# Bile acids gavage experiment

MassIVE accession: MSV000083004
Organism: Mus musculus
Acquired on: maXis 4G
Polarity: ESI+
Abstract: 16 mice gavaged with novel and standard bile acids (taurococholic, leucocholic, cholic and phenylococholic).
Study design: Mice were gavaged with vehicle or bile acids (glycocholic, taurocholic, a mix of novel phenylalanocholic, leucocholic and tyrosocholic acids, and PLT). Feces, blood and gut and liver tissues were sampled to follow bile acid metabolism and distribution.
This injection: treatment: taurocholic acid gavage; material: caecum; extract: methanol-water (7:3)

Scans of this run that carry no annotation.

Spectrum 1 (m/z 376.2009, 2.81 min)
**Top [>50%]** 120.084 / 136.078 / 147.114 / 169.135 / 248.160 / 263.138
**High [15-50%]** 129.106 / 130.091 / 171.116 / 175.118 / 197.130 / 201.123 / 207.112 / 349.206

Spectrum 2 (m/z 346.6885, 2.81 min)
**Top [>50%]** 303.144
**High [15-50%]** 136.078 / 138.068 / 147.115 / 155.082 / 171.150 / 185.103 / 201.120 / 228.138 / 261.124 / 304.149 / 320.169
**Mid [4-15%]** 129.103 / 150.058

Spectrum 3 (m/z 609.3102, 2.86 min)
**Top [>50%]** 427.738 / 505.783 / 506.286 / 572.334
**High [15-50%]** 129.104 / 147.114 / 169.097 / 208.060 / 283.143 / 297.193 / 428.243 / 456.247 / 506.788 / 607.312

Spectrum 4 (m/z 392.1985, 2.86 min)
**Top [>50%]** 120.084
**High [15-50%]** 110.075 / 129.106 / 130.089 / 147.116 / 162.056 / 187.108 / 197.105 / 225.099
**Mid [4-15%]** 103.056 / 121.088 / 195.088 / 245.113 / 246.179

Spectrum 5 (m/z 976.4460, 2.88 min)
**Top [>50%]** 976.452
**Mid [4-15%]** 343.212
**Low [<4%]** 129.060 / 213.127 / 254.167 / 255.150 / 272.167 / 344.213 / 376.158 / 453.154 / 602.283 / 602.717 / 973.499 / 974.533

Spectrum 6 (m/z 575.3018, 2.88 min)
**Top [>50%]** 185.166 / 213.159
**High [15-50%]** 101.076 / 186.170 / 189.087 / 197.130 / 215.138 / 217.082 / 229.155 / 234.150 / 244.166 / 343.159 / 573.364 / 575.310

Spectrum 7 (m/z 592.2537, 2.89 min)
**Top [>50%]** 120.084 / 276.134
**High [15-50%]** 219.113 / 319.177 / 343.207 / 347.171 / 458.235 / 488.725
**Mid [4-15%]** 177.105 / 191.119 / 277.134 / 424.701 / 489.235 / 573.264

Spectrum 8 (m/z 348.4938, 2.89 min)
**Top [>50%]** 110.076 / 136.078 / 173.129
**High [15-50%]** 84.085 / 120.083 / 129.105 / 130.067 / 130.089 / 147.116 / 159.092 / 170.060 / 175.118 / 272.171 / 276.171

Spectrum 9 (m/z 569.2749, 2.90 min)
**Top [>50%]** 104.056 / 205.101 / 215.083 / 215.138 / 489.264
**High [15-50%]** 129.108 / 160.081 / 203.103 / 216.093 / 231.098 / 233.097 / 328.195 / 344.126 / 356.193

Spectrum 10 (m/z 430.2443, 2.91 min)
**Top [>50%]** 86.101 / 185.167 / 197.128 / 202.080 / 215.138
**High [15-50%]** 110.075 / 120.084 / 129.106 / 136.079 / 147.114 / 173.129 / 183.115 / 187.144 / 201.126

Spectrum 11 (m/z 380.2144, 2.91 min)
**Top [>50%]** 234.124
**High [15-50%]** 86.100 / 110.075 / 120.083 / 129.105 / 130.086 / 136.077 / 147.116 / 197.127 / 201.125 / 218.102 / 223.154 / 227.102 / 260.197

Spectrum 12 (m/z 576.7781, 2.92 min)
**Top [>50%]** 120.083 / 221.129
**High [15-50%]** 176.110 / 249.122 / 333.173 / 461.236 / 574.322
**Mid [4-15%]** 121.088 / 186.089 / 204.130 / 217.082 / 222.135 / 364.147 / 576.779

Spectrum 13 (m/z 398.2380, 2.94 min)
**Top [>50%]** 86.101 / 175.121 / 199.181
**High [15-50%]** 141.105 / 169.099 / 227.104 / 227.175 / 341.181 / 384.186
**Mid [4-15%]** 199.108 / 200.184 / 269.123 / 287.134 / 342.167

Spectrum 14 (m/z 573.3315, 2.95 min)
**Top [>50%]** 573.334
**High [15-50%]** 175.121 / 185.092 / 259.140 / 298.176
**Mid [4-15%]** 116.075 / 120.086 / 129.105 / 130.091 / 136.079 / 158.095 / 187.107 / 187.148 / 215.137

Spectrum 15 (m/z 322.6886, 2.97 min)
**Top [>50%]** 201.125
**High [15-50%]** 86.102 / 116.075 / 158.095 / 173.094 / 175.120 / 183.113 / 215.114 / 229.118 / 286.148 / 303.177
**Mid [4-15%]** 172.110 / 202.128 / 232.141

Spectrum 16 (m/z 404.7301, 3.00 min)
**Top [>50%]** 147.115 / 173.129 / 186.088 / 201.123
**High [15-50%]** 102.059 / 110.076 / 129.105 / 130.089 / 156.077 / 158.094 / 159.093 / 175.123 / 230.136 / 310.176

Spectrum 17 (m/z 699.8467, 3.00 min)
**Top [>50%]** 229.155
**High [15-50%]** 129.105 / 699.850
**Mid [4-15%]** 130.110 / 147.119 / 213.124 / 230.158 / 332.131 / 357.248 / 443.209 / 527.303 / 644.289 / 697.342 / 698.284

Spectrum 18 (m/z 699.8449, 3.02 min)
**Top [>50%]** 229.154
**Mid [4-15%]** 129.105 / 182.075 / 201.127 / 230.155 / 242.152 / 330.118 / 343.189 / 348.124 / 352.183 / 357.256 / 697.305 / 698.337 / 699.851

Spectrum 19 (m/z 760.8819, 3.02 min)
**Top [>50%]** 413.165 / 431.177
**High [15-50%]** 342.128 / 360.138 / 414.170 / 432.178 / 670.299 / 759.344
**Mid [4-15%]** 316.115 / 568.293 / 599.266 / 757.347 / 758.428 / 758.493

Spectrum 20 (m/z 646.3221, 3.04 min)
**Top [>50%]** 173.130 / 201.124
**High [15-50%]** 128.110 / 173.090 / 183.115 / 215.140 / 254.148 / 314.163 / 329.187 / 357.209 / 629.312 / 644.289 / 644.377 / 646.326

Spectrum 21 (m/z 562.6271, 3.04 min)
**Top [>50%]** 173.130 / 201.124 / 439.185
**High [15-50%]** 86.102 / 185.166 / 422.157 / 440.187
**Mid [4-15%]** 143.120 / 147.114 / 174.132 / 202.128 / 213.159 / 314.202 / 423.165

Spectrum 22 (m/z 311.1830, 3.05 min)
**Top [>50%]** 120.084
**High [15-50%]** 84.087 / 110.075 / 121.088 / 129.106 / 130.088 / 147.116 / 170.061 / 211.108 / 221.104 / 235.107 / 264.168 / 267.109
**Mid [4-15%]** 176.088

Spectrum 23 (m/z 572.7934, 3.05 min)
**Top [>50%]** 173.131 / 201.123 / 214.120 / 215.139 / 296.198
**High [15-50%]** 86.099 / 129.104 / 183.116 / 187.110 / 187.143 / 208.058 / 244.167 / 345.142 / 415.256

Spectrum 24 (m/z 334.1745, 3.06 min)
**Top [>50%]** 110.074 / 136.078 / 156.080
**High [15-50%]** 86.101 / 103.059 / 120.086 / 173.095 / 174.095 / 188.108 / 192.111 / 235.119 / 263.137 / 289.203 / 290.199

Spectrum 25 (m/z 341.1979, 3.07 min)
**Top [>50%]** 110.075 / 156.079 / 199.182 / 243.132
**High [15-50%]** 120.085 / 129.105 / 136.082 / 173.097 / 183.152 / 185.164 / 187.145 / 215.137 / 244.163 / 251.147

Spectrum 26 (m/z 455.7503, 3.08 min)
**Top [>50%]** 129.106 / 130.090 / 136.078 / 141.106 / 147.117 / 169.099 / 175.120 / 185.167 / 186.128 / 197.129 / 199.104 / 227.106 / 288.200
**High [15-50%]** 183.151

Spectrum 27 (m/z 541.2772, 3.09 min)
**Top [>50%]** 187.145
**High [15-50%]** 215.139
**Mid [4-15%]** 136.078 / 147.116 / 172.074 / 188.149 / 201.123 / 257.163 / 258.144 / 260.195 / 275.168 / 278.115 / 314.165 / 375.221

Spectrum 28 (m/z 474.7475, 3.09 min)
**Top [>50%]** 86.101 / 110.075 / 129.106 / 143.084 / 175.121 / 187.146 / 201.122 / 212.103 / 215.139 / 216.097 / 229.124 / 231.099 / 243.133 / 247.129

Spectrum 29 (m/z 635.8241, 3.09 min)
**Top [>50%]** 235.109
**High [15-50%]** 147.115 / 186.087 / 203.067 / 243.110 / 244.167 / 260.195 / 263.103 / 364.153 / 375.223 / 585.358 / 633.347 / 635.824
**Mid [4-15%]** 542.324

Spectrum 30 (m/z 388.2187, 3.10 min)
**Top [>50%]** 157.135 / 227.103
**High [15-50%]** 86.102 / 120.083 / 129.104 / 130.089 / 147.114 / 169.098 / 185.129 / 199.108 / 201.121 / 218.151 / 365.216 / 374.167

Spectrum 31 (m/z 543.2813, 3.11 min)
**Top [>50%]** 147.116 / 187.145 / 260.196
**High [15-50%]** 86.102 / 129.107 / 136.079 / 172.074 / 215.136 / 243.109 / 269.089 / 286.113 / 303.143 / 326.167 / 375.222

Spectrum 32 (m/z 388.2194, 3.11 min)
**Top [>50%]** 129.105 / 157.135 / 199.108 / 227.103
**High [15-50%]** 86.101 / 110.075 / 120.085 / 130.090 / 147.114 / 175.120 / 185.131 / 218.150 / 365.219 / 374.168

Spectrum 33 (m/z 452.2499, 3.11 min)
**Top [>50%]** 215.139 / 417.244
**High [15-50%]** 86.103 / 129.105 / 136.078 / 147.114 / 175.121 / 185.131 / 187.146 / 197.128 / 217.136 / 243.134 / 258.145 / 346.207

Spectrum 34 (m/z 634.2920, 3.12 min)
**Top [>50%]** 235.108
**High [15-50%]** 204.136 / 263.101 / 333.174 / 367.231 / 385.239
**Mid [4-15%]** 236.106 / 357.248 / 484.316 / 574.325 / 631.351 / 632.324 / 632.349 / 634.289

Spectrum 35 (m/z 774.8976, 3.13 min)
**Top [>50%]** 413.163 / 431.176
**High [15-50%]** 240.132 / 342.129 / 360.136 / 414.169 / 432.173 / 670.308
**Mid [4-15%]** 259.102 / 472.275 / 599.265 / 640.356 / 671.310 / 772.413

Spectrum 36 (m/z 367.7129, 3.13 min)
**Top [>50%]** 86.102 / 110.076 / 169.136 / 175.119
**High [15-50%]** 104.058 / 116.075 / 120.083 / 130.089 / 147.116 / 156.114 / 158.093 / 201.125 / 217.131 / 271.175

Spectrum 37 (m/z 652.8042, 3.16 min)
**Top [>50%]** 129.106 / 244.128 / 652.802
**High [15-50%]** 147.115 / 226.120 / 258.143 / 276.154 / 355.160
**Mid [4-15%]** 213.085 / 215.137 / 240.134 / 373.172 / 389.237 / 650.331

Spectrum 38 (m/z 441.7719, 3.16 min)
**Top [>50%]** 129.103 / 228.135 / 229.155 / 339.200 / 357.180
**High [15-50%]** 120.083 / 136.079 / 147.114 / 157.100 / 166.089 / 183.150 / 211.146 / 292.690 / 374.243

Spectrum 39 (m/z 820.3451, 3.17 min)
**Top [>50%]** 705.284 / 820.349
**High [15-50%]** 276.133 / 347.168 / 359.121 / 430.155 / 519.216 / 604.341 / 616.232 / 634.247 / 677.282 / 687.273 / 706.286 / 818.443

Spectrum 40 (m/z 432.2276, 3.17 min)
**Top [>50%]** 86.102 / 185.166 / 215.139 / 227.102
**High [15-50%]** 129.105 / 186.089 / 187.070 / 187.144 / 199.106 / 201.124 / 204.135 / 213.158 / 217.133 / 318.174

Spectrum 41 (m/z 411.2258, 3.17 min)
**Top [>50%]** 120.084 / 129.104 / 169.098 / 169.136 / 187.108 / 197.130 / 294.180 / 311.168 / 408.221
**High [15-50%]** 130.090 / 147.116 / 215.102 / 234.123 / 391.191

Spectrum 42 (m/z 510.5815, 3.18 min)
**Top [>50%]** 136.079 / 417.244 / 488.280
**High [15-50%]** 110.075 / 175.120 / 201.088 / 304.161 / 380.168 / 489.282 / 493.251
**Mid [4-15%]** 86.102 / 102.059 / 252.108 / 287.135

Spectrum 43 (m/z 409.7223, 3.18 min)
**Top [>50%]** 147.116 / 169.098 / 169.135 / 187.109 / 197.130 / 294.181 / 311.169
**High [15-50%]** 120.085 / 129.105 / 130.089 / 214.121 / 215.103 / 234.124 / 391.196

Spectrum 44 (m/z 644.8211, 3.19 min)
**Top [>50%]** 214.119
**High [15-50%]** 232.140 / 285.155 / 400.181 / 416.259 / 430.158 / 512.199 / 529.224 / 602.324 / 628.289 / 644.824
**Mid [4-15%]** 186.089 / 197.093 / 383.154

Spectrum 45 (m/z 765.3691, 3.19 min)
**Top [>50%]** 765.375
**Mid [4-15%]** 365.192 / 422.216 / 762.371
**Low [<4%]** 175.118 / 195.089 / 337.197 / 366.195 / 421.210 / 493.249 / 622.294 / 643.838 / 745.379 / 763.381

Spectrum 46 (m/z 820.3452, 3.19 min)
**Top [>50%]** 359.119 / 604.344 / 705.287 / 818.441 / 820.350
**High [15-50%]** 276.129 / 347.170 / 430.158 / 519.218 / 605.342 / 634.242 / 677.287 / 687.270 / 706.285

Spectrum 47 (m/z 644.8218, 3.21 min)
**Top [>50%]** 214.120
**High [15-50%]** 186.093 / 229.156 / 232.141 / 272.162 / 285.157 / 400.182 / 512.196 / 529.220
**Mid [4-15%]** 186.127 / 215.137 / 233.145 / 272.132 / 642.341

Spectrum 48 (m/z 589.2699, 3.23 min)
**Top [>50%]** 157.135 / 185.130
**Mid [4-15%]** 86.102 / 129.103 / 158.139 / 185.166 / 186.131 / 187.109 / 201.124 / 213.160 / 229.116 / 284.197 / 586.316 / 587.333

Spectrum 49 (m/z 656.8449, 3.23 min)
**Top [>50%]** 229.118 / 542.790 / 543.289
**High [15-50%]** 136.078 / 155.082 / 187.107 / 201.125 / 203.103 / 230.116 / 327.199 / 452.286 / 496.274 / 654.378 / 655.297

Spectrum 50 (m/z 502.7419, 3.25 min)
**Top [>50%]** 183.150 / 235.108
**High [15-50%]** 120.084 / 175.119 / 201.124 / 211.146 / 215.140 / 243.133 / 371.695
**Mid [4-15%]** 136.079 / 175.089 / 236.109 / 263.103 / 461.205

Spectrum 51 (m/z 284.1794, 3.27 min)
**Top [>50%]** 110.075 / 175.119 / 178.135 / 223.156 / 251.149
**High [15-50%]** 86.102 / 157.135 / 158.094 / 233.139 / 250.164
**Mid [4-15%]** 116.075 / 130.101 / 268.177 / 271.177

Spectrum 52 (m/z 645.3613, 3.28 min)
**Top [>50%]** 300.154 / 328.185 / 399.222
**High [15-50%]** 133.063 / 185.165 / 187.073 / 213.160 / 229.119 / 246.145 / 329.188 / 413.237
**Mid [4-15%]** 185.129 / 371.228 / 400.226

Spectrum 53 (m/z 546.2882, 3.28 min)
**Top [>50%]** 155.084 / 226.118
**High [15-50%]** 127.089 / 129.105 / 136.077 / 147.116 / 159.079 / 169.099 / 198.124 / 229.153 / 246.178 / 258.143 / 361.186 / 546.285

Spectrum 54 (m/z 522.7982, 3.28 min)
**Top [>50%]** 185.166 / 203.103 / 244.165
**High [15-50%]** 86.101 / 120.085 / 129.106 / 143.122 / 186.168 / 201.123 / 213.159 / 215.139 / 350.169
**Mid [4-15%]** 204.106 / 279.129

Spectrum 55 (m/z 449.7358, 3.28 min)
**Top [>50%]** 120.085
**High [15-50%]** 191.119 / 219.113 / 248.160 / 446.260
**Mid [4-15%]** 129.105 / 136.079 / 147.115 / 199.114 / 201.125 / 230.149 / 282.144 / 349.206 / 428.252

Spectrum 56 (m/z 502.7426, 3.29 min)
**Top [>50%]** 86.103 / 183.152 / 201.124 / 235.107 / 243.133
**High [15-50%]** 120.083 / 129.104 / 147.116 / 173.132 / 185.166 / 190.089 / 203.144 / 213.087 / 215.138

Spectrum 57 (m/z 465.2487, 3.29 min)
**Top [>50%]** 147.116 / 244.166
**High [15-50%]** 102.061 / 120.084 / 129.105 / 136.078 / 159.116 / 187.108 / 191.089 / 201.119 / 219.130 / 235.142 / 244.130 / 281.110

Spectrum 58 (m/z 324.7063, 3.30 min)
**Top [>50%]** 86.102 / 120.084 / 204.134
**High [15-50%]** 84.086 / 129.105 / 130.088 / 147.113 / 186.124 / 191.117 / 199.180 / 219.114 / 275.170
**Mid [4-15%]** 187.108 / 233.167

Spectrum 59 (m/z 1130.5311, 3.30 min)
**Top [>50%]** 1130.534
**High [15-50%]** 1055.496
**Mid [4-15%]** 503.246 / 529.223 / 602.313 / 628.293 / 685.325 / 871.386 / 942.416 / 943.401 / 1056.506 / 1128.585
**Low [<4%]** 611.267 / 872.384

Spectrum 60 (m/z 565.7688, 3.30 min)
**Top [>50%]** 189.125 / 244.093
**High [15-50%]** 86.101 / 129.104 / 143.120 / 157.135 / 159.078 / 171.113 / 201.088 / 201.122 / 214.122 / 258.146 / 315.133 / 443.294

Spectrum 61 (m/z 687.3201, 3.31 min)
**Top [>50%]** 261.144
**High [15-50%]** 148.062 / 185.129 / 262.148 / 332.180 / 521.732 / 557.252 / 557.754 / 622.297 / 687.322
**Mid [4-15%]** 136.081 / 201.086 / 522.235 / 614.291

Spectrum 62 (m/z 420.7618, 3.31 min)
**Top [>50%]** 199.182 / 284.123
**High [15-50%]** 86.101 / 120.084 / 129.105 / 136.078 / 147.116 / 155.081 / 159.114 / 169.134 / 175.121 / 200.184 / 218.152 / 237.123

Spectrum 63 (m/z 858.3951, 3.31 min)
**Top [>50%]** 858.393
**High [15-50%]** 229.155 / 266.123 / 285.155 / 323.142 / 325.184 / 539.287 / 553.257 / 625.354 / 652.331 / 856.433
**Mid [4-15%]** 201.128 / 624.321 / 854.485

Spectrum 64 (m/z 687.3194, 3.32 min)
**Top [>50%]** 261.145
**High [15-50%]** 86.103 / 136.080 / 148.062 / 185.129 / 201.088 / 332.182 / 414.228 / 521.729 / 522.235 / 557.254 / 557.749
**Mid [4-15%]** 243.135 / 262.147

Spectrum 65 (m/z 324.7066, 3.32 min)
**Top [>50%]** 120.084
**High [15-50%]** 84.086 / 86.102 / 110.077 / 129.106 / 130.090 / 147.116 / 186.125 / 191.119 / 204.135
**Mid [4-15%]** 121.089 / 164.070 / 199.179 / 275.166

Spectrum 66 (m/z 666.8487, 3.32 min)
**Top [>50%]** 171.115 / 256.165 / 284.195
**High [15-50%]** 143.120 / 157.133 / 185.130 / 201.122 / 243.135 / 285.193 / 313.184 / 355.229 / 385.201 / 605.289 / 664.381

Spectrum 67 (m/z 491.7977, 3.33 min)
**Top [>50%]** 199.181 / 227.175
**High [15-50%]** 86.102 / 143.119 / 147.116 / 173.129 / 175.122 / 201.124 / 263.140 / 279.132 / 298.211 / 426.195
**Mid [4-15%]** 171.113 / 329.148

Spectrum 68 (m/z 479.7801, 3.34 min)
**Top [>50%]** 185.165
**High [15-50%]** 213.159 / 300.154
**Mid [4-15%]** 86.102 / 147.114 / 186.169 / 201.124 / 202.084 / 229.120 / 246.179 / 301.153 / 328.184 / 333.212 / 447.253

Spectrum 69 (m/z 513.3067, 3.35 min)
**Top [>50%]** 86.101 / 201.125 / 228.134 / 313.223 / 428.262
**High [15-50%]** 110.074 / 136.079 / 143.120 / 171.114 / 197.130 / 200.139 / 206.118 / 294.219 / 496.278

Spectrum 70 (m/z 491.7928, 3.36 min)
**Top [>50%]** 86.103 / 199.180 / 201.124 / 215.140 / 263.138 / 279.131
**High [15-50%]** 120.085 / 129.105 / 136.079 / 143.120 / 197.127 / 200.143 / 211.143 / 229.152

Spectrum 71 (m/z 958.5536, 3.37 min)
**Top [>50%]** 958.563
**Mid [4-15%]** 147.122 / 343.161 / 409.169 / 444.213 / 447.254 / 631.375
**Low [<4%]** 243.132 / 377.143 / 512.314 / 531.739 / 626.382 / 741.337 / 879.464

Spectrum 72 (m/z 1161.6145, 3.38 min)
**Top [>50%]** 1161.619
**Mid [4-15%]** 241.116 / 563.292
**Low [<4%]** 229.155 / 245.184 / 301.141 / 463.186 / 465.189 / 503.174 / 542.272 / 564.282 / 587.329 / 634.318 / 1159.584

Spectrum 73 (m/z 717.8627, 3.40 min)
**Top [>50%]** 186.088 / 299.171
**Mid [4-15%]** 147.115 / 187.096 / 226.118 / 271.179 / 297.152 / 300.170 / 396.214 / 428.212 / 450.213 / 568.785 / 716.353 / 717.865

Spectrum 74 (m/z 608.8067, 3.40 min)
**Top [>50%]** 136.078 / 487.287
**High [15-50%]** 129.105 / 161.093 / 183.151 / 189.088 / 211.144 / 223.109 / 278.113 / 298.177 / 313.140 / 319.196 / 488.288 / 601.328

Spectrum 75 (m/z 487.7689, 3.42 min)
**Top [>50%]** 185.166
**High [15-50%]** 86.101 / 213.160 / 244.093
**Mid [4-15%]** 143.121 / 171.118 / 186.170 / 218.152 / 229.153 / 270.177 / 286.138 / 303.162 / 349.193 / 414.195

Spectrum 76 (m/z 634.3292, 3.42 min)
**Top [>50%]** 173.093 / 201.088 / 244.165 / 634.332
**High [15-50%]** 147.115 / 173.127 / 185.129 / 201.122 / 215.135 / 227.177 / 258.109 / 284.125 / 632.338 / 632.379

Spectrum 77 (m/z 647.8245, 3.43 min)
**Top [>50%]** 235.107 / 263.100
**High [15-50%]** 136.080 / 187.108 / 197.129 / 201.122 / 203.102 / 229.117 / 243.134 / 264.102 / 265.116 / 364.148 / 365.156 / 466.252

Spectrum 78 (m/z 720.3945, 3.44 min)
**Top [>50%]** 720.398
**High [15-50%]** 169.098 / 186.089 / 226.118 / 297.152 / 325.183 / 396.221 / 566.296 / 718.404
**Mid [4-15%]** 193.097 / 229.155 / 368.224 / 717.374 / 718.358

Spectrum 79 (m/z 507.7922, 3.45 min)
**Top [>50%]** 136.079 / 185.129 / 265.106
**High [15-50%]** 86.101 / 120.085 / 129.105 / 137.082 / 147.115 / 157.133 / 175.119 / 211.146 / 215.142 / 242.149 / 249.128

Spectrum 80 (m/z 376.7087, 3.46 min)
**Top [>50%]** 235.119
**High [15-50%]** 86.102 / 110.076 / 157.136 / 166.063 / 207.125 / 209.106 / 236.121 / 306.153
**Mid [4-15%]** 120.083 / 162.103 / 181.109 / 185.128 / 304.178

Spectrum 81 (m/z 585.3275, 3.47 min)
**Top [>50%]** 178.074 / 230.076
**High [15-50%]** 86.101 / 136.077 / 143.084 / 169.097 / 185.132 / 187.113 / 201.124 / 215.138 / 230.149 / 231.081 / 300.189 / 343.161

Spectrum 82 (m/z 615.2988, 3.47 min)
**Top [>50%]** 217.138 / 277.153
**High [15-50%]** 136.080 / 169.136 / 201.123 / 212.101 / 215.140 / 244.165 / 245.131 / 249.159 / 325.187 / 327.133 / 360.155 / 613.352

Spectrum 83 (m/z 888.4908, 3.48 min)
**Top [>50%]** 888.492
**Mid [4-15%]** 390.213 / 499.282 / 685.367
**Low [<4%]** 159.093 / 368.190 / 386.204 / 391.217 / 400.216 / 471.288 / 503.292 / 560.319 / 647.352 / 657.373

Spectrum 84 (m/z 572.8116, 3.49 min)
**Top [>50%]** 171.152 / 199.144 / 203.122 / 258.108
**High [15-50%]** 86.102 / 147.113 / 215.139 / 231.115 / 240.098 / 291.169 / 314.172 / 357.171 / 558.320 / 571.309

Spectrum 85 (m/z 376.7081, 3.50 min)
**Top [>50%]** 187.145
**High [15-50%]** 86.102 / 110.075 / 120.085 / 130.089 / 136.078 / 142.123 / 157.136 / 215.141 / 235.118
**Mid [4-15%]** 147.115 / 166.059 / 274.186 / 306.150

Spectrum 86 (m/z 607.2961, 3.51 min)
**Top [>50%]** 237.123 / 265.118
**High [15-50%]** 235.119
**Mid [4-15%]** 110.075 / 120.084 / 136.078 / 147.114 / 238.125 / 266.120 / 363.700 / 412.189 / 470.233 / 589.327 / 607.300

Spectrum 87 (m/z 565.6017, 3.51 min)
**Top [>50%]** 129.104 / 226.119
**High [15-50%]** 102.060 / 104.056 / 147.116 / 187.143 / 201.090 / 213.087 / 215.138 / 240.133 / 244.131 / 262.138 / 409.202 / 537.304

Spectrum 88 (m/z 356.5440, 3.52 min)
**Top [>50%]** 110.076 / 175.121 / 223.153
**High [15-50%]** 84.050 / 116.074 / 158.094 / 171.077 / 178.134 / 185.166 / 187.144 / 251.150 / 271.176 / 288.202
**Mid [4-15%]** 213.160

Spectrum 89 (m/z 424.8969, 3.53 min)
**Top [>50%]** 129.106 / 204.136 / 317.218
**High [15-50%]** 84.088 / 86.101 / 102.059 / 118.091 / 130.088 / 147.114 / 186.124 / 197.131 / 226.119 / 231.172 / 243.142

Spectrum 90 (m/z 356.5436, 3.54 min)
**Top [>50%]** 110.075
**High [15-50%]** 86.101 / 120.085 / 171.081 / 175.120 / 185.163 / 187.144 / 213.160 / 223.154 / 251.148
**Mid [4-15%]** 102.057 / 178.133 / 271.172 / 350.220

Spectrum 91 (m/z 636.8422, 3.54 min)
**Top [>50%]** 263.138 / 585.290 / 621.312
**High [15-50%]** 293.148 / 295.164 / 323.159 / 341.169 / 359.179 / 440.215 / 470.226 / 488.238 / 506.248 / 555.279 / 622.315
